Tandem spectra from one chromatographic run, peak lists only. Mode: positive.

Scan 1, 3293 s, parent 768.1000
73.997   221, 184.009   1000, 185.063   100, 310.377   113, 326.342   176, 356.685   147, 468.522   99, 510.741   141, 525.807   172, 553.081   573, 578.172   110, 585.005   435, 587.993   107, 627.579   105

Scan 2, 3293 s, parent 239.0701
44.936   266, 54.940   82, 56.993   187, 59.048   93, 72.947   248, 89.033   245, 91.058   394, 94.975   101, 104.999   193, 109.110   107, 123.096   89, 133.077   86, 221.011   704, 239.067   1000

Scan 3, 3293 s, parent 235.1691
59.004   980, 69.032   659, 81.047   559, 94.979   1000, 97.073   639, 105.055   677, 109.112   628, 120.993   447, 135.059   467, 149.058   591, 160.980   599, 191.101   566, 219.253   891, 219.967   469

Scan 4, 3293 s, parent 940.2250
384.714   272, 399.817   297, 412.746   283, 454.834   391, 478.047   286, 496.791   1000, 511.791   596, 523.742   262, 538.973   976, 542.937   228, 620.592   229, 620.922   545, 696.241   236, 784.319   243

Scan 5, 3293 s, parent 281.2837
57.021   433, 69.020   191, 73.029   585, 80.975   221, 83.074   271, 91.052   575, 95.119   461, 97.045   249, 109.034   219, 123.078   177, 151.032   514, 221.175   252, 264.934   653, 266.942   1000

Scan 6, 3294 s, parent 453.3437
59.039   45, 95.120   33, 96.917   39, 102.090   91, 121.080   32, 202.201   36, 209.150   214, 210.098   247, 226.154   124, 326.062   92, 335.817   48, 336.188   117, 417.323   40, 435.329   1000

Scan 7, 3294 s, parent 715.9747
356.796   255, 384.668   789, 399.749   220, 426.970   436, 441.713   372, 468.817   669, 483.806   349, 510.941   1000, 514.827   260, 543.007   236, 564.880   164, 578.929   525, 591.980   189, 606.029   336

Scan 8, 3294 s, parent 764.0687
88.016   316, 102.104   1000, 356.223   56, 384.970   58, 430.397   68, 496.919   115, 538.929   113, 539.476   66, 567.131   46, 620.657   160, 621.016   183, 622.693   112, 623.231   60, 721.115   60

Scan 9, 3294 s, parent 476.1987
88.000   747, 148.991   950, 222.970   630, 225.029   413, 225.987   393, 227.104   604, 239.929   571, 241.146   652, 242.033   431, 296.246   469, 296.937   508, 301.002   543, 302.081   566, 372.044   1000

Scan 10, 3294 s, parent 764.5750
102.083   1000, 103.093   117, 195.089   31, 357.660   38, 361.121   34, 416.966   59, 520.727   35, 553.417   35, 607.319   38, 611.021   32, 684.804   52, 705.518   37, 706.372   51, 747.468   41

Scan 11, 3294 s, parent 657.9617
383.417   158, 394.855   192, 398.675   159, 407.748   221, 425.440   242, 449.730   185, 464.684   208, 467.921   204, 483.541   169, 491.922   885, 533.781   1000, 534.130   312, 548.001   233, 616.060   505

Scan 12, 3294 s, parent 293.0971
59.014   147, 71.092   58, 83.083   73, 95.113   66, 101.041   978, 121.020   46, 123.078   1000, 148.899   246, 177.033   69, 181.214   48, 191.170   51, 197.209   124, 237.173   64, 275.215   68

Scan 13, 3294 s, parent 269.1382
54.952   197, 56.928   318, 71.002   263, 82.981   130, 84.003   81, 95.003   91, 99.028   1000, 100.032   449, 123.084   88, 158.115   156, 168.188   200, 196.152   81, 227.949   85, 252.002   90

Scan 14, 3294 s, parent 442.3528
59.036   391, 59.994   334, 88.021   1000, 99.051   515, 100.121   200, 102.077   432, 103.046   64, 111.053   73, 116.992   97, 153.018   81, 267.184   80, 352.783   68, 353.174   157, 357.039   71

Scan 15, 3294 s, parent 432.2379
73.937   56, 90.867   62, 98.950   67, 100.059   72, 119.037   1000, 128.960   78, 133.073   122, 135.052   464, 167.021   93, 170.064   83, 359.806   60, 361.239   61, 361.997   92, 397.400   82

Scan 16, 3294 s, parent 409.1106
87.866   245, 97.060   302, 101.060   212, 102.072   190, 197.047   217, 228.924   934, 270.891   378, 278.986   376, 338.895   203, 352.770   1000, 355.709   191, 356.934   208, 380.972   208, 391.125   189

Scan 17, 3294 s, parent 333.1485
56.968   317, 96.893   439, 98.993   331, 118.927   320, 121.090   354, 132.949   285, 149.069   255, 151.074   258, 163.068   195, 196.989   1000, 276.941   216, 290.982   223, 291.296   256, 315.312   287

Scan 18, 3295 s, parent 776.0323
356.758   194, 384.765   488, 426.879   666, 468.917   570, 483.980   446, 510.960   1000, 514.875   553, 526.758   231, 542.852   595, 578.814   256, 591.943   322, 606.014   442, 715.948   269, 716.345   209

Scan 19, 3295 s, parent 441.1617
54.950   39, 59.002   35, 71.000   27, 89.011   33, 99.105   1000, 109.052   28, 158.987   59, 265.222   45, 351.671   41, 352.070   422, 356.795   354, 370.772   308, 381.217   42, 398.817   78

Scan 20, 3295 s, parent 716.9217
385.849   540, 399.768   417, 400.693   356, 426.745   386, 427.846   675, 442.880   372, 469.871   692, 484.813   382, 511.941   1000, 522.760   415, 543.927   341, 564.844   287, 579.962   445, 607.011   369

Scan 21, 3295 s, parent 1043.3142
356.722   224, 384.951   163, 399.774   162, 400.704   123, 426.809   342, 467.683   107, 468.878   254, 483.753   114, 510.777   273, 511.080   188, 520.882   180, 525.900   488, 552.974   1000, 584.927   242

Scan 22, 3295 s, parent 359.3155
54.958   80, 56.992   84, 71.017   55, 80.919   51, 83.055   29, 85.100   30, 95.080   33, 97.025   53, 99.087   1000, 100.100   432, 225.943   41, 269.079   43, 270.018   182, 341.301   62

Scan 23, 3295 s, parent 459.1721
119.090   230, 149.041   750, 158.989   240, 166.983   648, 167.987   294, 221.054   681, 221.949   247, 225.009   1000, 226.129   632, 239.174   625, 240.133   397, 299.041   363, 300.089   781, 370.006   276

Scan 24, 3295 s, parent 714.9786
383.835   751, 398.695   344, 399.703   290, 424.470   179, 425.731   1000, 440.842   475, 467.852   822, 482.822   415, 509.879   700, 513.799   513, 541.965   332, 577.886   873, 590.899   185, 605.047   647

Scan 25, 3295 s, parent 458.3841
74.109   284, 88.069   937, 102.110   471, 109.111   175, 120.980   167, 127.120   1000, 153.073   164, 181.125   406, 198.959   219, 203.117   543, 265.102   154, 308.258   455, 357.050   208, 440.212   280

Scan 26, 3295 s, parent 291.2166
54.907   93, 56.910   706, 58.919   179, 105.075   321, 108.961   110, 121.001   1000, 123.043   174, 135.142   106, 161.071   97, 179.056   100, 197.044   578, 213.159   95, 245.098   95, 273.224   86

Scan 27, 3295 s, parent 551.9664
166.983   61, 221.181   66, 223.036   120, 225.059   117, 239.054   184, 240.077   98, 241.107   205, 297.039   82, 301.052   83, 355.687   344, 383.692   1000, 425.802   737, 467.904   427, 509.803   185

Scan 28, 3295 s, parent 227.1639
55.020   1000, 56.961   28, 69.022   20, 72.962   224, 83.029   526, 100.116   49, 121.026   24

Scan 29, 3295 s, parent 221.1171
57.043   43, 73.033   1000, 74.000   468, 74.973   49, 87.011   67, 88.059   71, 91.105   986, 92.037   577, 138.054   31, 162.044   50, 166.044   56, 179.933   48, 194.032   27, 207.995   48

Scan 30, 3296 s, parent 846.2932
149.014   239, 167.020   333, 184.101   306, 220.825   181, 221.147   324, 224.792   532, 225.164   230, 226.976   200, 239.139   1000, 243.795   179, 295.133   293, 299.084   227, 529.104   228, 787.376   174

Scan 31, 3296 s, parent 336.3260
57.023   204, 68.976   480, 81.035   237, 83.087   362, 88.967   456, 120.958   369, 123.119   443, 137.072   214, 142.005   237, 148.927   251, 248.086   248, 301.216   293, 318.358   298, 319.324   1000

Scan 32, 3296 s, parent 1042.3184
354.968   230, 355.831   246, 383.723   519, 398.832   296, 425.797   311, 440.826   265, 467.866   448, 481.837   249, 508.957   284, 509.803   448, 524.628   196, 524.950   318, 550.985   214, 552.011   1000

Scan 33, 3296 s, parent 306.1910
55.026   94, 56.984   67, 70.959   99, 73.106   138, 88.121   821, 97.093   61, 98.964   1000, 110.983   63, 112.965   109, 121.121   76, 246.085   60, 248.215   68, 264.073   103, 288.182   81

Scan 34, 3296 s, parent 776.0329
386.826   320, 402.779   211, 428.921   626, 443.860   242, 470.890   789, 485.927   272, 511.913   241, 512.895   1000, 516.782   282, 544.896   624, 580.961   557, 593.939   214, 608.020   630, 717.951   763

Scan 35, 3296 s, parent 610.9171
73.103   88, 222.065   106, 239.034   186, 240.047   147, 284.965   163, 300.071   111, 355.022   563, 356.083   1000, 356.881   106, 427.002   95, 484.155   110, 510.973   199, 514.854   121, 542.918   92

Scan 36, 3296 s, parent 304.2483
54.966   86, 57.005   45, 72.996   53, 88.021   146, 99.052   134, 111.063   1000, 113.033   271, 122.896   33, 135.085   32, 142.104   39, 199.112   92, 215.132   55, 285.998   47, 287.114   36

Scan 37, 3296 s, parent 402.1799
70.952   540, 148.935   371, 222.034   249, 224.070   213, 225.944   320, 227.102   1000, 228.079   374, 239.992   336, 241.160   373, 296.008   263, 298.008   510, 345.681   218, 363.256   274, 387.096   243

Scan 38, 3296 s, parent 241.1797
56.914   1000, 71.075   260, 83.096   560, 85.109   270, 95.038   464, 97.130   456, 105.094   466, 109.045   336, 111.081   426, 125.095   382, 135.130   256, 185.039   514, 213.225   244, 222.877   484

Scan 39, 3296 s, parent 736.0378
74.009   650, 102.136   1000, 355.757   173, 383.983   185, 398.710   208, 425.742   275, 467.741   250, 469.766   168, 509.813   351, 524.721   167, 538.908   199, 552.033   575, 620.883   300, 657.836   278

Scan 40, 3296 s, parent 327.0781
57.002   64, 69.010   25, 71.049   24, 73.036   44, 91.056   82, 98.979   154, 153.125   27, 221.051   749, 225.082   263, 226.990   22, 234.003   43, 239.116   1000, 244.071   57, 268.003   27

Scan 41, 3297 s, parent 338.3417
56.892   1000, 83.072   369, 85.062   288, 88.108   296, 100.090   517, 149.109   317, 164.950   362, 182.164   428, 193.078   407, 210.151   706, 213.216   436, 227.107   428, 249.034   436, 276.870   355

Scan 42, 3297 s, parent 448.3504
56.951   342, 71.016   302, 72.944   234, 88.040   164, 91.057   206, 99.040   252, 141.932   152, 149.060   1000, 149.901   295, 225.924   145, 358.883   196, 359.961   216, 360.989   391, 362.027   794

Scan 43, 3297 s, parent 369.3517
56.938   166, 71.026   204, 73.041   325, 91.021   298, 101.112   395, 111.031   683, 129.071   1000, 147.085   369, 149.023   110, 268.978   80, 284.983   498, 301.049   87, 355.126   165, 357.725   395

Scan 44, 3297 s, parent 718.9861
384.672   470, 385.749   502, 401.046   382, 427.789   341, 428.760   288, 429.778   503, 471.793   575, 496.698   440, 514.076   455, 524.864   1000, 552.885   493, 566.748   314, 609.079   327, 658.901   319

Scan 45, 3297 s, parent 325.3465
57.019   1000, 69.075   491, 71.006   201, 81.023   317, 83.042   613, 95.107   225, 97.070   591, 109.056   175, 111.075   299, 149.026   193, 153.156   231, 191.106   210, 205.046   229, 283.208   274

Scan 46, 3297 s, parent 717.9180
358.724   381, 386.793   733, 400.818   386, 428.754   934, 442.995   508, 470.871   583, 495.863   443, 512.849   1000, 516.841   396, 523.841   890, 537.835   302, 544.946   406, 565.897   648, 580.916   643

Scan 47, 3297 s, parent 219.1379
54.974   79, 82.993   88, 84.118   89, 87.957   47, 100.107   1000, 101.060   107, 111.059   221, 112.059   289, 129.032   86, 130.037   89, 154.995   91, 155.944   310, 160.083   52, 173.982   180

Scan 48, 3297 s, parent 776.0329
88.114   562, 440.679   175, 471.576   179, 471.940   368, 485.948   217, 486.919   182, 513.854   499, 545.880   178, 550.047   363, 567.013   405, 581.017   205, 582.129   1000, 587.970   202, 718.928   355

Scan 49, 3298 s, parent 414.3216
58.978   26, 59.990   249, 74.025   77, 85.121   89, 88.089   138, 101.043   30, 102.098   1000, 103.093   29, 149.033   25, 268.033   27, 295.180   45, 308.261   275, 354.042   29, 356.901   31

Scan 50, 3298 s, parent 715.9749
384.681   441, 399.654   302, 426.695   469, 427.735   823, 468.852   391, 469.778   836, 484.778   464, 511.933   1000, 515.739   325, 522.682   360, 523.061   272, 564.872   314, 579.894   652, 606.933   480

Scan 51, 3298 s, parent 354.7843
73.075   344, 91.128   1000, 267.107   42, 268.832   140, 269.185   36, 285.015   635, 286.699   26, 287.033   46, 303.020   338

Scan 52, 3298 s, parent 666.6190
73.955   59, 102.086   124, 109.105   101, 147.130   98, 161.176   68, 219.167   59, 259.113   92, 311.121   58, 369.326   1000, 369.969   129, 370.343   111, 371.130   108, 371.665   85, 650.623   114

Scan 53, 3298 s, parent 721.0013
87.936   1000, 466.814   152, 497.890   284, 514.124   150, 515.892   147, 524.816   226, 526.059   221, 527.051   174, 540.125   153, 554.804   304, 556.035   146, 618.780   233, 661.020   180, 667.708   183

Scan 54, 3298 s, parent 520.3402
73.075   101, 74.039   195, 85.009   98, 88.045   427, 104.085   671, 184.009   1000, 225.220   72, 264.311   88, 265.263   60, 299.061   185, 300.039   124, 383.381   70, 502.072   74, 502.429   126

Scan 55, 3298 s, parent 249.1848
57.040   1000, 59.057   714, 70.976   346, 88.065   729, 100.922   574, 104.932   362, 110.141   243, 149.050   277, 161.113   382, 161.987   483, 189.029   261, 204.106   416, 222.150   499, 232.166   662

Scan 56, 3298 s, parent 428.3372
57.065   126, 71.066   220, 72.036   44, 74.004   62, 80.993   54, 121.114   95, 122.136   56, 139.111   299, 140.131   175, 157.119   31, 185.078   251, 186.165   198, 203.090   1000, 204.112   680

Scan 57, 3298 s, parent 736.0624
102.073   1000, 355.903   102, 383.777   184, 398.812   175, 425.652   110, 467.703   103, 496.916   123, 509.792   128, 510.099   95, 524.997   309, 552.045   408, 583.892   115, 619.167   135, 620.777   116

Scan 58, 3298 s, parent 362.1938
71.091   49, 72.049   57, 88.101   305, 99.023   152, 102.106   96, 135.067   47, 221.856   60, 223.947   38, 231.951   79, 304.899   43, 334.167   54, 344.136   39, 345.343   65, 362.195   1000

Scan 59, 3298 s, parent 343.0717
54.997   179, 56.965   283, 73.030   978, 74.915   239, 91.064   1000, 91.964   171, 93.079   326, 102.140   333, 105.072   381, 163.016   989, 254.902   444, 282.911   353, 301.112   215, 326.915   247

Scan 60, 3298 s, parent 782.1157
86.105   39, 88.090   291, 124.997   21, 184.064   1000, 384.779   53, 426.763   34, 468.799   40, 510.864   74, 525.889   71, 553.019   204, 585.004   123, 599.691   30

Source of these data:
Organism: Homo sapiens
Acquired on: Orbitrap Eclipse
Material: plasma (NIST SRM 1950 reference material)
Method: MS/MS in quadrupole linear ion trap
Study: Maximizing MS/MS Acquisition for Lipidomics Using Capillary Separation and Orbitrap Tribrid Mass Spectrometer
